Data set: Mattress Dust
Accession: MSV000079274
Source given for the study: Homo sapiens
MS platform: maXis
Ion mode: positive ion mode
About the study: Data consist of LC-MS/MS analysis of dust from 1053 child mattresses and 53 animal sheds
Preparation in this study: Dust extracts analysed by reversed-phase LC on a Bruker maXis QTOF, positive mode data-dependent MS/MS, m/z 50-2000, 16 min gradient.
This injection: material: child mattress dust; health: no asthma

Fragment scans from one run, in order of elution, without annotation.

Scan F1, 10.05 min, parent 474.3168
ProductMz	intensity
133.0853	4.8
144.0759	9.0
177.1101	5.5
471.3648	12.6
472.3707	16.8
474.3156	100.0

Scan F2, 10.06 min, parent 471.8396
ProductMz	intensity
133.0877	91.4
144.0766	62.5
177.1140	100.0
333.1820	64.7
419.2249	49.6
421.2410	56.9

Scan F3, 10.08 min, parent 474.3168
ProductMz	intensity
133.0900	15.5
307.1053	9.5
333.1858	15.3
471.3631	9.4
474.3162	100.0

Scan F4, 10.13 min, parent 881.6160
ProductMz	intensity
133.0876	3.4
881.6168	100.0

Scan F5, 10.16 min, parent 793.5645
ProductMz	intensity
184.0768	1.3
789.6146	0.8
791.5455	1.1
793.5646	100.0

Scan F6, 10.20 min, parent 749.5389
ProductMz	intensity
133.0865	0.7
184.0762	0.6
746.5942	0.7
747.5185	1.3
749.5383	100.0

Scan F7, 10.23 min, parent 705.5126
ProductMz	intensity
703.4899	0.9
705.5119	100.0

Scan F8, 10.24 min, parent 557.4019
ProductMz	intensity
555.3829	4.3
557.4022	100.0

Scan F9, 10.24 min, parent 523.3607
ProductMz	intensity
521.3410	3.9
523.3603	100.0

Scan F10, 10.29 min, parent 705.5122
ProductMz	intensity
184.0729	1.8
703.4841	2.3
705.5115	100.0

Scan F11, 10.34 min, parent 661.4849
ProductMz	intensity
659.4651	4.2
661.4853	100.0

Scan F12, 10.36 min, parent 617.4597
ProductMz	intensity
615.4327	2.3
617.4587	100.0

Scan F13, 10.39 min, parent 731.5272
ProductMz	intensity
731.5266	100.0

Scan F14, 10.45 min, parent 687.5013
ProductMz	intensity
684.5085	2.5
687.5011	100.0

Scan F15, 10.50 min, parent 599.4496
ProductMz	intensity
597.4406	1.4
599.4490	100.0

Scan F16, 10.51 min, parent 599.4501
ProductMz	intensity
135.0438	2.7
599.4499	100.0

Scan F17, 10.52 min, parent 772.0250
ProductMz	intensity
133.0877	100.0
144.0780	57.2
166.0894	44.9
177.1131	81.2
184.0730	33.5
188.1035	40.0
221.1385	44.9
333.1917	51.1
377.2182	75.4
397.3287	53.5
421.2444	50.4

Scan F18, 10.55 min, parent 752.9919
ProductMz	intensity
133.0852	8.2
144.0776	5.1
166.0931	5.9
177.1137	5.6
184.0767	4.0
210.1174	4.8
254.1360	3.8
333.1882	4.7
353.3019	4.0
377.2174	5.3
421.2401	5.7
457.3130	4.3
745.4401	3.8
752.9911	100.0

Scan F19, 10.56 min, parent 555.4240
ProductMz	intensity
151.0535	2.8
553.4136	3.9
553.5332	3.3
555.4237	100.0

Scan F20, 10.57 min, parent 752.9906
ProductMz	intensity
144.0773	5.9
177.1136	6.6
188.1069	5.2
210.1171	3.5
333.1882	4.2
421.2394	4.2
752.9911	100.0

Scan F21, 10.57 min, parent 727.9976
ProductMz	intensity
133.0869	76.3
144.0768	56.9
146.0981	21.3
166.0925	61.5
177.1137	100.0
188.1027	32.3
210.1169	29.3
221.1363	39.4
232.1310	21.5
336.2666	19.7
353.3077	21.0
377.2135	29.0
419.2275	25.9
421.2437	37.9

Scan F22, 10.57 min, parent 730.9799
ProductMz	intensity
133.0862	3.9
144.0782	6.4
166.0908	3.2
177.1136	5.4
210.1169	2.8
221.1391	2.0
377.2102	2.6
421.2444	2.5
499.3585	2.8
729.0009	2.4
730.9774	100.0

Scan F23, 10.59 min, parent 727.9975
ProductMz	intensity
133.0859	99.1
144.0771	100.0
166.0897	84.8
177.1127	88.2
188.1033	49.2
210.1151	36.0
221.1403	29.7
232.1273	16.9
254.1431	24.2
333.1914	33.7
377.2160	19.4
421.2423	32.1
485.3496	19.9
728.0000	16.6

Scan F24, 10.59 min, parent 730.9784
ProductMz	intensity
133.0874	8.0
144.0781	5.0
166.0906	7.6
177.1116	6.8
210.1199	3.1
375.2021	2.9
377.2152	4.1
463.2540	3.1
485.3388	2.3
728.4899	3.8
728.9941	4.4
730.9771	100.0

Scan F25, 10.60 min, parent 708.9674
ProductMz	intensity
133.0874	5.3
144.0783	4.9
166.0904	4.6
175.0985	2.1
177.1113	6.9
188.1018	2.5
210.1168	3.0
309.2761	3.1
310.2873	3.4
377.2145	5.7
421.2361	2.3
422.2438	2.4
708.9638	100.0

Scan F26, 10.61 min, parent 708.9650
ProductMz	intensity
133.0865	3.2
144.0792	4.1
166.0906	3.2
177.1128	7.5
188.1027	4.2
210.1154	2.8
221.1398	2.8
309.2777	2.8
311.2952	2.6
333.1862	2.6
377.2171	4.6
421.2454	3.0
701.3878	2.2
708.9639	100.0

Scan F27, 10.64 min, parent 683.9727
ProductMz	intensity
124.0818	25.1
133.0872	100.0
144.0772	62.2
166.0905	48.3
177.1128	79.0
188.1038	41.5
210.1180	23.7
221.1381	40.0
283.2637	24.7
311.2914	29.7
333.1897	29.2
377.2197	28.6
378.2193	17.8
680.4375	32.9

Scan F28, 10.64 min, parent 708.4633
ProductMz	intensity
133.0856	6.5
144.0775	6.7
166.0905	4.9
177.1126	8.1
289.1567	3.6
309.2761	3.8
311.2912	4.3
323.2629	4.6
377.2180	4.3
421.2360	2.8
704.4938	4.1
705.5117	7.1
706.5807	3.4
708.4626	100.0

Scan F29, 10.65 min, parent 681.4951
ProductMz	intensity
111.0756	9.4
133.0878	19.3
144.0788	29.2
166.0894	12.9
177.1139	26.2
210.1184	9.6
221.1401	9.0
311.2934	13.5
377.2153	11.5
421.2423	8.8
423.2007	11.1
491.3323	12.4
505.3501	13.1
679.4372	100.0

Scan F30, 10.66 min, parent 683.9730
ProductMz	intensity
133.0875	100.0
144.0779	59.7
166.0904	34.5
177.1118	75.3
188.1031	31.7
210.1209	27.5
221.1375	25.6
232.1331	19.4
283.2616	22.6
311.2922	33.3
333.1889	18.5
377.2141	31.3
421.2399	19.1
680.4397	31.2

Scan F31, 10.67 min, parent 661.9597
ProductMz	intensity
117.0913	8.0
124.0816	7.8
133.0870	23.2
144.0767	28.2
166.0901	21.8
177.1130	34.9
188.1032	13.3
210.1203	8.7
221.1379	11.4
333.1864	16.4
377.2130	11.7
419.2221	8.9
421.2406	7.5
659.4702	100.0

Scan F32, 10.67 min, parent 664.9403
ProductMz	intensity
133.0871	5.2
144.0779	6.8
166.0918	3.4
177.1120	3.7
188.1051	2.4
210.1148	1.5
221.1424	1.9
333.1909	3.6
375.2031	1.9
377.2165	3.1
378.2193	1.8
421.2402	2.9
664.9382	100.0

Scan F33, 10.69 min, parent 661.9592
ProductMz	intensity
133.0874	23.8
144.0767	15.5
166.0910	14.7
177.1122	28.2
188.1045	7.9
221.1398	7.1
333.1874	6.4
375.1990	5.8
377.2151	9.2
378.2307	5.1
419.2246	5.8
421.2428	6.0
657.3634	6.0
659.4698	100.0

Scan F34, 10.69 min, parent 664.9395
ProductMz	intensity
133.0872	3.3
144.0782	7.0
166.0900	4.2
177.1139	4.7
210.1145	2.6
221.1382	2.3
333.1887	2.8
377.2208	3.5
421.2424	2.4
661.4801	2.4
662.4604	2.7
664.9385	100.0

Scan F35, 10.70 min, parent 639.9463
ProductMz	intensity
133.0871	97.8
144.0783	69.3
166.0916	48.1
177.1125	100.0
188.1034	58.5
210.1159	26.0
221.1405	39.2
232.1278	31.2
311.2949	36.4
333.1906	42.4
377.2145	59.0
421.2382	22.8
463.2419	25.6
543.3875	22.2

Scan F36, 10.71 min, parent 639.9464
ProductMz	intensity
124.0865	21.1
133.0865	100.0
134.0914	17.5
144.0772	56.5
166.0895	34.0
177.1129	47.8
188.1045	17.4
210.1181	21.2
221.1392	22.2
333.1882	34.6
377.2152	22.0
419.2275	18.3
421.2427	27.7
463.2470	17.9

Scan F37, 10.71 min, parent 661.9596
ProductMz	intensity
133.0866	18.4
144.0770	66.9
166.0911	24.7
177.1124	28.5
377.2109	15.1
421.2442	22.5
659.4692	100.0

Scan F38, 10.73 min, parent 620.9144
ProductMz	intensity
133.0852	3.8
144.0766	4.3
166.0928	4.5
177.1157	2.9
188.1047	2.3
210.1181	3.4
221.1407	2.3
333.1763	2.0
377.2124	2.3
435.2244	2.5
485.3396	2.0
613.3389	2.2
618.4534	2.3
620.9114	100.0

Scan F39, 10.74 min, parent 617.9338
ProductMz	intensity
133.0867	38.5
144.0781	31.5
166.0916	19.6
177.1127	29.2
188.1065	16.5
210.1147	9.7
221.1380	9.1
289.1631	9.1
333.1888	15.6
377.2141	21.1
378.2178	8.7
421.2374	11.5
499.3617	9.1
615.4443	100.0

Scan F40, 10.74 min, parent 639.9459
ProductMz	intensity
133.0869	96.3
144.0779	66.4
166.0899	62.5
177.1124	100.0
188.1026	65.6
421.2426	35.7

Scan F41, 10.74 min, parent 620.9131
ProductMz	intensity
133.0880	5.3
144.0773	7.3
177.1130	4.5
188.1065	3.1
333.1865	2.3
377.2124	2.9
613.3333	3.6
620.9123	100.0

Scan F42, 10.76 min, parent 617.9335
ProductMz	intensity
133.0848	68.2
144.0775	69.8
166.0946	23.1
177.1129	64.4
178.1130	17.5
188.1028	23.4
210.1167	17.5
296.2921	23.7
320.2968	25.5
331.1745	16.8
333.1912	27.1
377.2150	38.7
421.2414	16.5
615.4477	100.0

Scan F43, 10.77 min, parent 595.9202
ProductMz	intensity
102.0700	20.2
111.1178	21.9
133.0871	100.0
144.0791	56.8
166.0896	46.3
177.1140	73.5
188.1033	39.8
210.1166	21.4
221.1396	34.5
333.1885	21.8
377.2133	31.5
421.2401	19.7
525.2921	19.7
569.3117	27.1

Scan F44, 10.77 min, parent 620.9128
ProductMz	intensity
133.0865	4.8
144.0790	5.3
166.0901	8.9
177.1122	4.2
188.1016	4.1
320.2924	5.8
333.1876	4.0
441.3582	3.8
539.9993	4.1
620.9124	100.0

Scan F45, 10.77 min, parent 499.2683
ProductMz	intensity
142.9373	8.4
419.3061	5.7
499.2680	100.0

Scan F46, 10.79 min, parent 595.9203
ProductMz	intensity
124.0836	36.7
133.0869	78.0
144.0777	100.0
166.0925	62.1
177.1115	55.3
188.1029	54.6
199.0932	31.5
221.1396	58.7
333.1885	44.0
377.2136	46.9
421.2374	25.4
513.3748	28.3
525.2891	25.4
569.3016	33.6

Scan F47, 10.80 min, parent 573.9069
ProductMz	intensity
133.0875	100.0
144.0779	80.6
166.0871	36.3
177.1114	55.0
188.1016	30.0
221.1416	35.5
232.1282	23.5
267.2801	36.2
321.3279	28.6
333.1903	26.2
377.2117	42.0
421.2389	31.9
569.3104	25.1
571.4116	36.8

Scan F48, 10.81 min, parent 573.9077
ProductMz	intensity
133.0865	100.0
144.0786	91.0
155.1013	20.3
166.0901	42.7
177.1129	70.8
210.1121	26.6
221.1396	29.0
254.2481	24.2
308.2978	21.8
333.1914	33.2
377.2144	42.3
485.3443	21.5
569.3157	48.2
571.4164	32.7

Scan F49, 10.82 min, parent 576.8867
ProductMz	intensity
133.0853	5.2
144.0774	5.4
166.0905	6.3
177.1114	5.0
188.1037	3.4
267.2799	3.5
377.2130	4.9
378.2236	2.7
421.2447	3.0
574.5671	9.3
576.8855	100.0

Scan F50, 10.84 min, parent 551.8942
ProductMz	intensity
133.0863	62.5
144.0765	67.6
166.0891	54.3
177.1146	100.0
188.1022	21.3
221.1397	41.5
267.2811	21.7
333.1896	28.0
377.2154	51.9
421.2394	25.3
481.2604	27.1
499.3697	18.1
525.2888	27.0
549.5559	25.9

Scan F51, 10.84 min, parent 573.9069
ProductMz	intensity
133.0870	100.0
144.0783	23.2
177.1120	40.0
267.2805	41.3
321.3267	23.6
333.1933	27.9
421.2431	27.7
569.3140	20.6
571.4195	31.9

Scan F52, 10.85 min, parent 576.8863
ProductMz	intensity
133.0856	9.0
144.0776	9.5
308.3090	9.0
321.3277	13.3
333.1914	10.2
377.2088	12.0
574.5677	28.7
576.8859	100.0

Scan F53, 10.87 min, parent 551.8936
ProductMz	intensity
133.0872	100.0
144.0753	51.3
166.0923	34.3
177.1121	79.0
221.1385	20.3
333.1862	22.6
377.2155	34.9
419.2293	22.6
485.3469	19.5
525.2895	18.4
526.2889	18.8
548.5495	19.3
549.5520	40.6

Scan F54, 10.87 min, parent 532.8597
ProductMz	intensity
133.0868	11.4
166.0895	5.8
177.1129	5.8
333.1837	3.9
375.1987	4.1
377.2169	3.8
395.2242	4.4
526.2927	3.8
532.8585	100.0

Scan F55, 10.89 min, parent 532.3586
ProductMz	intensity
115.9647	1.9
133.0845	3.9
144.0770	3.3
166.0913	3.4
177.1136	5.8
221.1384	1.7
333.1889	3.9
377.2148	2.2
481.2602	2.6
525.2838	4.2
532.3573	100.0

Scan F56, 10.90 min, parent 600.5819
ProductMz	intensity
282.2809	8.0
295.3113	18.6
296.3132	8.5
306.2762	5.4
319.3126	15.8
320.3126	4.0
600.5800	100.0

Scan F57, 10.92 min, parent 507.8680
ProductMz	intensity
133.0865	100.0
144.0778	54.0
175.0923	23.0
177.1124	94.0
333.1900	24.9
377.2151	37.4
421.2394	49.0
437.2337	26.8
465.2651	23.2
481.2603	56.6

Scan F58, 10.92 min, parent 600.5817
ProductMz	intensity
282.2758	8.1
295.3112	18.8
296.3171	6.3
306.2805	9.8
319.3105	20.8
600.5830	100.0

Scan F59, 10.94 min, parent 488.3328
ProductMz	intensity
133.0860	7.1
144.0784	5.6
289.1652	4.6
437.2398	5.4
481.2586	10.0
488.3326	100.0

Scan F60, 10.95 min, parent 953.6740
ProductMz	intensity
953.6757	100.0
